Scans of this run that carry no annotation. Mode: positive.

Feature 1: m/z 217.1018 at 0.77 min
LOW, 0-8%: 137.0286	151.0641	157.0829	171.0142	200.1053	210.0549
MID, 8-33%: 138.0679	158.0954	158.9956	181.0842	183.0744	200.0631	205.0257
HIGH, 33-100%: 217.1040

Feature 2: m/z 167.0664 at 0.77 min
MID, 8-33%: 83.0860	120.0806	121.1019	124.0830	130.9639	131.9320	149.9866	151.0396	151.0763
HIGH, 33-100%: 167.0690

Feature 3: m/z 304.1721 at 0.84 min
MID, 8-33%: 111.1194	113.0817	113.1268	114.0629	123.0447	155.0354	163.0335	172.1331	250.0544	257.1358	264.0151	285.1811	287.0506
HIGH, 33-100%: 113.0586

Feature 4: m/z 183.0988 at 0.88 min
MID, 8-33%: 90.9475	115.9745	123.0404	125.0636	129.0928	131.9766	137.1056	141.9678	162.0106	165.0129	167.1053
HIGH, 33-100%: 155.0702	159.9670	183.0970

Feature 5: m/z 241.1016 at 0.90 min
MID, 8-33%: 95.0513	99.0533	121.1042	123.0802	143.0996	154.0849	155.9345	165.0590	189.0943	194.1584	205.2027	207.1443	229.9953
HIGH, 33-100%: 241.1011

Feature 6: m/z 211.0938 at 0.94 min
MID, 8-33%: 99.0493	106.0358	133.0873	135.1153	150.0622	151.1452	168.1434	194.0777	196.0525	205.0399
HIGH, 33-100%: 105.0371	149.0602	195.1243	211.0923

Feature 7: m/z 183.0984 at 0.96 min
MID, 8-33%: 97.0949	121.0975	123.0425	123.0889	125.0632	127.0958	141.9630	149.0588	153.9537	159.9412	162.0080	171.0480
HIGH, 33-100%: 159.9717	183.1022

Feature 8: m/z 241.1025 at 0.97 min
MID, 8-33%: 101.0551	147.0789	147.1128	153.0901	161.0639	161.1321	163.0754	164.0829	179.0734	183.1012	207.1326	222.1205	223.0743
HIGH, 33-100%: 241.1031

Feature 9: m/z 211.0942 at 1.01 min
MID, 8-33%: 100.0227	106.0274	113.0632	150.0620	151.1093	151.1495	153.0578	153.0776	166.0939	175.1271	195.1387
HIGH, 33-100%: 105.0327	149.0591	211.0918

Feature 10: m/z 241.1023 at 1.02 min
LOW, 0-8%: 107.1005	164.0776	179.0918	205.1594
MID, 8-33%: 91.0537	102.1349	129.8584	161.1369	183.1064	197.0853	222.1261	223.1097	223.1662
HIGH, 33-100%: 241.1031

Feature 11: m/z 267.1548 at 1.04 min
MID, 8-33%: 115.1115	117.0898	169.1127	194.0939	201.0101	201.9910	205.0140	209.1102	249.0598	249.1399	251.0974
HIGH, 33-100%: 267.1512

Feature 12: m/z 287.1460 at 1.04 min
MID, 8-33%: 111.1212	155.0350	167.0653	171.1648	183.0631	185.1057	204.0312	205.0565	214.0854	230.0740	245.0033	285.1032
HIGH, 33-100%: 113.0602

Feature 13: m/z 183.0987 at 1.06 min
MID, 8-33%: 84.9551	97.9677	109.0654	119.0680	119.0897	130.9479	137.0448	142.0460	144.0013	165.0511	165.0895	167.0733
HIGH, 33-100%: 123.0778	183.1008

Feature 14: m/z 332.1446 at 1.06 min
MID, 8-33%: 83.0478	113.0570	136.0628	150.0572	151.0444	156.9930	217.0067	253.0455	254.9848	265.1035	277.1768	279.1864	295.1576
HIGH, 33-100%: 149.0601

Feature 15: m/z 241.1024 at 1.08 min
MID, 8-33%: 123.0802	123.1156	127.0780	135.0938	137.0614	145.0982	179.0417	192.1905	197.0746	205.0858	207.1071	225.0629	225.2123
HIGH, 33-100%: 241.1053

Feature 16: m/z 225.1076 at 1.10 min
MID, 8-33%: 75.0509	98.0647	111.0817	133.1035	147.0742	161.1271	181.1260	184.0376	206.0478	207.0761	208.1456	209.0891	209.1319
HIGH, 33-100%: 225.1102

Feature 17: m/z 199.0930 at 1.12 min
MID, 8-33%: 95.0513	118.0555	123.0854	125.0655	141.8754	156.0688	163.0719	165.0923	174.9747	181.0136	181.1203	181.8210
HIGH, 33-100%: 199.0913

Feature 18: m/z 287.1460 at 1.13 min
MID, 8-33%: 114.0630	133.0875	153.0533	157.0855	158.0880	253.1821	258.2455	269.1301	271.0447	285.2892
HIGH, 33-100%: 113.0615

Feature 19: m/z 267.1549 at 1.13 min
MID, 8-33%: 109.0676	109.0843	111.0797	147.1105	158.9983	179.0097	181.1261	189.1272	209.1152	233.0710	233.2230	244.0201	249.1496
HIGH, 33-100%: 267.1562

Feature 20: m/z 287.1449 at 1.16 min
MID, 8-33%: 109.0969	157.0807	177.0595	196.0334	200.9856	223.0629	235.0943	245.0605	279.0939	285.2726
HIGH, 33-100%: 113.0596	236.0878

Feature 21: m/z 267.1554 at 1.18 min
HIGH, 33-100%: 109.1073	134.0474	139.9961	149.1151	183.0936	195.1033	207.0586	208.0025	209.1155	220.0513	231.1659	249.1364	251.1743	254.0261

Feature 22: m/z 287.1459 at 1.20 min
MID, 8-33%: 78.0565	114.0388	115.0755	153.0557	157.0855	181.0537	219.0240	245.0352	247.0594	253.1345	268.9634	269.2443	270.2157
HIGH, 33-100%: 113.0591

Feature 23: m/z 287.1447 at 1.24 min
LOW, 0-8%: 98.9501
MID, 8-33%: 123.0469	157.0878	159.0759	160.9425	191.1534	241.1290	269.0414	271.1033	280.1455	285.1147
HIGH, 33-100%: 113.0596

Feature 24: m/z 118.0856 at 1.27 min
MID, 8-33%: 102.0565
HIGH, 33-100%: 118.0859

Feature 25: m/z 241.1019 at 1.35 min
MID, 8-33%: 109.0986	129.0926	130.1582	170.9254	183.1253	193.1215	195.1026	197.1217	205.1224	212.1060	218.9529	223.0979	223.1276
HIGH, 33-100%: 241.1043

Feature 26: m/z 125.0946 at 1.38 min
MID, 8-33%: 107.0850
HIGH, 33-100%: 125.0953

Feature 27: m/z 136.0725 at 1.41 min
LOW, 0-8%: 136.3048
HIGH, 33-100%: 136.0743

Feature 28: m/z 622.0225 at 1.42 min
HIGH, 33-100%: 167.0763	247.9934	248.9791	254.9249	268.1902	283.1473	290.9276	309.9448	311.9464	333.9422	354.9479	414.9721	415.9713	469.1290

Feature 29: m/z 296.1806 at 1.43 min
LOW, 0-8%: 141.0939	235.0792	243.0974
MID, 8-33%: 117.0883	133.0647	136.0725	153.0930	161.0719	183.1368	184.1056	194.0394	201.0761	201.1156
HIGH, 33-100%: 183.1000

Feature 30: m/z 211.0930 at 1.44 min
MID, 8-33%: 91.0541	105.0295	115.0736	122.1058	135.1125	150.0723	155.1053	165.1284	169.0748	170.1095
HIGH, 33-100%: 149.0586

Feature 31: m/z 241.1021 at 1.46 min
MID, 8-33%: 85.1021	107.0905	119.0855	121.0976	143.1067	181.0805	183.0098	183.0879	215.0108	217.9790	223.0953
HIGH, 33-100%: 241.1034

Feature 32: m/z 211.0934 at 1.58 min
MID, 8-33%: 79.0659	87.0473	105.0311	107.0716	117.0878	135.0841	147.8961	150.0668	151.1201	165.0969	167.1091	169.1180	211.0956
HIGH, 33-100%: 149.0588

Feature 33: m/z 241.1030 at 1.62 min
MID, 8-33%: 99.0438	113.0655	121.1020	137.0590	143.0781	193.0139	205.1627	222.9168	223.1042	223.1250	223.1994	224.0928	226.1156
HIGH, 33-100%: 241.1054

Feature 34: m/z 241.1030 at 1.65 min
MID, 8-33%: 113.0604	137.0264	141.0937	145.1006	159.0786	161.1399	164.1138	165.0846	183.1025	196.1001	207.1328	214.1386	223.1579
HIGH, 33-100%: 241.1020

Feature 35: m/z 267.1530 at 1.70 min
MID, 8-33%: 114.0929	145.0959	146.9899	165.1334	173.0597	183.1043	225.1168	231.1113	238.0809	245.0698	249.0577	251.1931	261.0311
HIGH, 33-100%: 267.1560

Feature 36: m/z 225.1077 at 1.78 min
MID, 8-33%: 95.0882	99.0434	111.0775	127.0757	127.1228	139.0784	141.0937	141.9584	173.0412	207.0650	207.0953	209.1466
HIGH, 33-100%: 207.1372	225.1116

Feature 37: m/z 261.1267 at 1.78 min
MID, 8-33%: 113.0605	150.1013	155.1100	183.1634	197.0773	200.9628	207.1328	217.0568	225.1465	226.1187	227.1290	233.0679	237.1075
HIGH, 33-100%: 261.1298

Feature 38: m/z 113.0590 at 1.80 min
HIGH, 33-100%: 85.0673	113.0616

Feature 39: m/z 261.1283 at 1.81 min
MID, 8-33%: 95.0630	99.0451	113.0614	179.0231	189.0244	193.1304	208.1459	209.0692	209.1067	225.1497	227.1352	228.1688	243.1220
HIGH, 33-100%: 261.1286

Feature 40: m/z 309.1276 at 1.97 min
MID, 8-33%: 168.1124	173.1223	181.0456	181.1019	189.0038	230.1159	265.0583	267.1114	269.1037	273.0383	291.2567	293.1120	294.1016
HIGH, 33-100%: 309.1313

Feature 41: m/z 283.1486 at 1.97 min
MID, 8-33%: 99.0433	167.1456	171.1184	172.9416	182.0142	202.0482	202.1076	205.1084	215.0603	248.0965	255.0104	267.1732	277.0710
HIGH, 33-100%: 283.1494

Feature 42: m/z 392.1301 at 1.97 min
MID, 8-33%: 152.0473	169.0329	181.0486	183.0959	191.0689	193.0858	195.0973	214.0452	223.0907	225.1075	249.0479	304.0910	305.0850
HIGH, 33-100%: 303.0847

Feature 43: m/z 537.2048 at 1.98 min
MID, 8-33%: 175.0404	207.0610	209.1726	224.0957	225.1135	283.0632	337.1592	338.1133	339.1432	343.1091	370.2019	435.1311
HIGH, 33-100%: 303.0818	337.1032

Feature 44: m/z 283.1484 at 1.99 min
MID, 8-33%: 113.0612	123.0800	137.0611	139.0406	163.0793	165.1151	187.1084	188.9653	225.1043	238.0311	240.2361
HIGH, 33-100%: 155.0701	231.0078	283.1503

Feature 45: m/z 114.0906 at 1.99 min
MID, 8-33%: 97.0674
HIGH, 33-100%: 114.0925

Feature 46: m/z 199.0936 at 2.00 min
MID, 8-33%: 95.0519	99.0452	108.1004	121.0689	141.0911	165.1279	166.0629	180.0821	181.1205
HIGH, 33-100%: 181.0856	182.0875	183.0763	183.0989	199.0957

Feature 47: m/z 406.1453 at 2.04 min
MID, 8-33%: 104.0695	127.0417	152.0396	177.0933	179.0705	223.0945	241.1040	257.0703	304.0880	361.2061	375.0720	406.1476
HIGH, 33-100%: 151.0365	303.0855

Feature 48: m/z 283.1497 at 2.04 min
MID, 8-33%: 99.0452	99.0749	114.0904	125.0942	126.0873	127.0372	136.0487	139.0382	180.0793	186.1370	223.0901	256.0064	266.1321
HIGH, 33-100%: 283.1481

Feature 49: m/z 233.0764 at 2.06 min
HIGH, 33-100%: 98.8670	107.0471	139.0384	157.0779	159.0960	169.0510	177.0538	179.1037	184.0780	199.0980	215.0485	216.1187	217.1564	222.0730

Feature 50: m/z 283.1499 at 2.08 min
LOW, 0-8%: 95.0454
MID, 8-33%: 178.1180	205.0855	223.0535	231.0987	242.0794	247.1188	251.0790	265.0965	265.1392	266.0968	266.1456	266.2072
HIGH, 33-100%: 283.1515

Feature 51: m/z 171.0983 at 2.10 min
MID, 8-33%: 95.0532	101.0612	125.0921	126.0785	128.0788	129.0384	142.9995	150.1402	152.0521	152.0766	153.0896	169.0303
HIGH, 33-100%: 171.0986

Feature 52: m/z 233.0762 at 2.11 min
MID, 8-33%: 84.0801	115.0499	133.0966	153.0903	163.0770	179.1109	180.1038	181.1235	187.0760	191.0299	217.0392	217.1008
HIGH, 33-100%: 212.0774	233.0793

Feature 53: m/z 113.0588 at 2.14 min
MID, 8-33%: 85.0013
HIGH, 33-100%: 113.0589

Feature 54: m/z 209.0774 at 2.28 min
MID, 8-33%: 85.0655	105.0376	124.0721	130.0882	151.1109	167.0686	169.1182	173.1305	191.1237	194.0618	194.1475	195.0559	199.0170
HIGH, 33-100%: 209.0777

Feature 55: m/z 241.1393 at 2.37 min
MID, 8-33%: 81.0385	95.0882	113.0592	115.0733	123.0809	132.1025	134.0702	168.0556	183.1028	191.0518	194.1610	198.9604	221.0593
HIGH, 33-100%: 241.1397

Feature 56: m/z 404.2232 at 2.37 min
MID, 8-33%: 124.1207	165.1280	189.1309	201.0107	208.1386	297.1593	305.1180	367.1887	402.2187
HIGH, 33-100%: 207.1321	207.1358	225.1463	226.1529	229.9981

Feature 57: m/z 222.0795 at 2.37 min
HIGH, 33-100%: 105.0619	111.0439	121.0121	127.0397	132.9565	157.0230	176.0721	189.0914	204.9373	205.1227	208.0968	213.0812	215.0340	222.0814

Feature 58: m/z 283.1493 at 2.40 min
HIGH, 33-100%: 101.0211	101.0592	105.0701	151.1081	164.0779	179.0948	207.1011	225.1105	235.1458	243.0596	249.1579	259.0192	263.0842	267.1565

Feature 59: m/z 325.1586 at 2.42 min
MID, 8-33%: 97.0380	110.0660	166.1224	172.1228	181.0375	195.0583	207.1355	212.0047	225.0089	251.2021	267.0039
HIGH, 33-100%: 307.1548	323.1418	325.1618

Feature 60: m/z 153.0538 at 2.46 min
MID, 8-33%: 93.0697	95.0474	97.0635	107.0801	111.0502	125.0944
HIGH, 33-100%: 93.0343	111.0838	125.0598	135.0813	153.0521

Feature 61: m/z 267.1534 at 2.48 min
LOW, 0-8%: 95.0473	95.0901	105.0660	123.0801	171.0793	189.0877	205.0827
MID, 8-33%: 174.0958	189.1215	222.0553	231.1417	249.1484
HIGH, 33-100%: 249.1132	267.1560

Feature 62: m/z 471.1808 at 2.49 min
MID, 8-33%: 165.0230	193.0832	210.0837	259.0812	281.1331	305.0831	319.0828
HIGH, 33-100%: 171.0272	267.1586	268.1603	387.1866	441.1810	469.2102	471.1791

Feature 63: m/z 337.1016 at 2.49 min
HIGH, 33-100%: 120.0828	143.1066	176.0721	195.0694	215.1245	233.0829	244.0230	253.0425	257.0785	274.1186	275.1350	283.1481	318.1600	319.1625

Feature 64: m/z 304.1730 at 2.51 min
MID, 8-33%: 137.0591	151.0398	167.1431	179.0624	219.1008	242.1262	269.1187	288.1691	289.1604
HIGH, 33-100%: 113.0394	113.0603	139.0360	269.1384	302.1851

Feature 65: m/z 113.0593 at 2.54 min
MID, 8-33%: 94.0695
HIGH, 33-100%: 113.0586

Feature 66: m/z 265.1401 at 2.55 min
MID, 8-33%: 109.0676	140.1066	143.1068	155.1025	159.0811	159.1173	173.0932	177.0593	185.1335	186.1265	209.1151	244.1165	249.1493
HIGH, 33-100%: 265.1387

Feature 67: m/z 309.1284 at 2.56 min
LOW, 0-8%: 125.1167	163.0033	165.0667	167.1148	175.1512	201.0757	226.0558	250.0610	265.1363	291.1074	293.0303
MID, 8-33%: 165.0902	183.0502
HIGH, 33-100%: 309.1295

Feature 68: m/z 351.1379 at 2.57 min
HIGH, 33-100%: 119.0833	123.1067	124.1141	195.1057	199.1010	202.0851	203.1084	205.0059	231.0202	239.0557	250.0799	257.0787	314.2084	335.1821

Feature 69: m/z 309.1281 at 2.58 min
LOW, 0-8%: 165.0639
MID, 8-33%: 107.0888	111.0543	122.0659	127.0733	150.0841	158.0853	163.0921	166.1001	169.0976	171.0793	247.1281	307.1470
HIGH, 33-100%: 309.1317

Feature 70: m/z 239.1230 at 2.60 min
MID, 8-33%: 99.0809	99.1146	135.0773	137.0984	163.1144	169.0897	177.0950	181.0803	197.1162	205.1196	221.0680	221.1163	223.0979
HIGH, 33-100%: 239.1257

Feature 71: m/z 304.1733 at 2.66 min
MID, 8-33%: 97.0674	114.0613	119.0485	139.0375	147.0452	167.0683	200.1110	202.0907	249.0593	269.1364	285.1746	289.1737	296.0926
HIGH, 33-100%: 113.0593

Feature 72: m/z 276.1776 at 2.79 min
MID, 8-33%: 95.1019	99.0430	100.0488	107.0857	125.0901	125.1101	137.0964	155.1125	172.1100	194.1057	229.0601	235.1064	243.1548
HIGH, 33-100%: 241.1441

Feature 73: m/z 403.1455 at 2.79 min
MID, 8-33%: 93.0736	111.0188	139.0785	140.0808	170.0860	205.0858	207.0842	222.0229	307.1148	315.0882	321.6583	328.1447	333.1056
HIGH, 33-100%: 113.0711

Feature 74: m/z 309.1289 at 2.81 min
LOW, 0-8%: 136.0652	208.0832	273.1602
MID, 8-33%: 123.0814	127.1137	141.0936	157.0979	181.0563	191.1536	201.0699	262.1870	264.0509	293.1786
HIGH, 33-100%: 309.1307

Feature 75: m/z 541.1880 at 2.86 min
LOW, 0-8%: 181.0850	234.0872
MID, 8-33%: 182.0504	199.0568	219.0710	241.1042	261.1109	283.1498	289.1081	307.1197	325.0948	343.0984	343.1324
HIGH, 33-100%: 181.0492

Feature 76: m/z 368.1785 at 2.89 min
MID, 8-33%: 137.0985	145.0548	151.1105	167.0939	189.1285	207.0981	209.1514	217.0507	237.1387	256.1086	279.0517	348.2258
HIGH, 33-100%: 218.1291	236.1386

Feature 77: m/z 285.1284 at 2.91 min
MID, 8-33%: 99.0410	113.0589	167.1508	181.1288	183.0852	195.1419	202.0652	223.1369	251.1227	266.1782	268.1605	276.1470
HIGH, 33-100%: 267.1572	285.1310

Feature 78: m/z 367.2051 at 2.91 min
MID, 8-33%: 120.0632	133.0989	197.1164	230.8356	251.1241	271.1167	289.1384	291.0598	306.1347	326.0806	347.1344	351.1794	365.1919
HIGH, 33-100%: 367.2063

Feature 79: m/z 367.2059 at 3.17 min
MID, 8-33%: 125.0566	126.0965	142.9948	175.1090	179.1109	251.1707	303.1940	308.0192	318.1923	343.1314	350.2046	365.1915
HIGH, 33-100%: 349.2016	367.2070

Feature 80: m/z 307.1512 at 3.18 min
MID, 8-33%: 113.0971	114.0648	123.0799	189.1240	192.0906	253.1435	265.1357	271.1022	273.1497	276.0405	289.1438	291.1001
HIGH, 33-100%: 113.0595	307.1501

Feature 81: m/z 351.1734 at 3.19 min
MID, 8-33%: 168.1070	183.1037	228.1651	243.0965	251.1544	252.1432	256.1211	296.1984	299.1636	308.1584	315.1989	333.1580	349.1986
HIGH, 33-100%: 351.1773

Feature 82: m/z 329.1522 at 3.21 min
LOW, 0-8%: 113.1000	229.1631	315.1720
MID, 8-33%: 151.1103	165.0970	211.0733	291.1959	293.1166	294.1761	295.1940	297.1398	311.1281	311.1850
HIGH, 33-100%: 329.1565

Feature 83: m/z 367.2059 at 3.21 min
MID, 8-33%: 113.0674	119.0852	123.0357	183.0524	195.1052	216.1125	219.1355	259.0583	291.1576	331.1962	349.2037	351.1798	365.1914
HIGH, 33-100%: 367.2089

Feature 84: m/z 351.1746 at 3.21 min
MID, 8-33%: 107.0861	136.0789	150.1009	177.0032	216.1037	229.0473	231.0650	268.0914	279.0895	293.1747	297.1415	317.1763	333.7082
HIGH, 33-100%: 351.1768

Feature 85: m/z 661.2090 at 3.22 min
HIGH, 33-100%: 167.0680	177.0519	177.0876	181.0497	182.0532	258.0816	319.1143	333.1954	335.1423	335.1809	343.1039	349.1620	351.1750	570.1657

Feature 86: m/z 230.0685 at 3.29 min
MID, 8-33%: 95.0861	127.0776	145.0163	170.1270	178.9946	181.0373	197.0797	212.0916
HIGH, 33-100%: 105.0344	106.0376	149.0605	150.0605	215.0202	230.0708

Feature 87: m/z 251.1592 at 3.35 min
MID, 8-33%: 96.0536	126.0716	143.0992	147.0666	169.1594	203.0823	219.0618	221.0973	223.0947	233.1454	235.1565	236.0317	243.1305
HIGH, 33-100%: 251.1602

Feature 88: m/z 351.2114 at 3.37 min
LOW, 0-8%: 102.1008	109.0321	121.0580	123.0893	141.1006	181.1232	209.0975	221.0917	233.1131	235.0899	334.2085	349.1641
MID, 8-33%: 333.2030
HIGH, 33-100%: 351.2139

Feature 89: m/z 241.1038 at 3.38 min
MID, 8-33%: 95.0881	108.0425	109.0654	127.0620	138.0702	139.1097	182.0786	183.1025	189.0584	199.0277	207.1038	208.0650	225.1193
HIGH, 33-100%: 241.1021

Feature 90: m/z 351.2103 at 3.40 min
MID, 8-33%: 123.0426	164.0780	195.0418	235.0952	238.0622	277.1076	293.1655	296.1648	333.2015	334.2021	335.1403	340.1720	349.1312
HIGH, 33-100%: 351.2124

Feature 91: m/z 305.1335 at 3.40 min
MID, 8-33%: 113.0599	174.0907	181.0913	182.0439	191.0945	198.0907	252.2039	269.1006	271.0971	286.1543	287.1320	287.1624	299.1711
HIGH, 33-100%: 305.1345

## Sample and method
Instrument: maXis
Method: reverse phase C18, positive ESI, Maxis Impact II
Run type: blank
Project: Lululemon clothes study
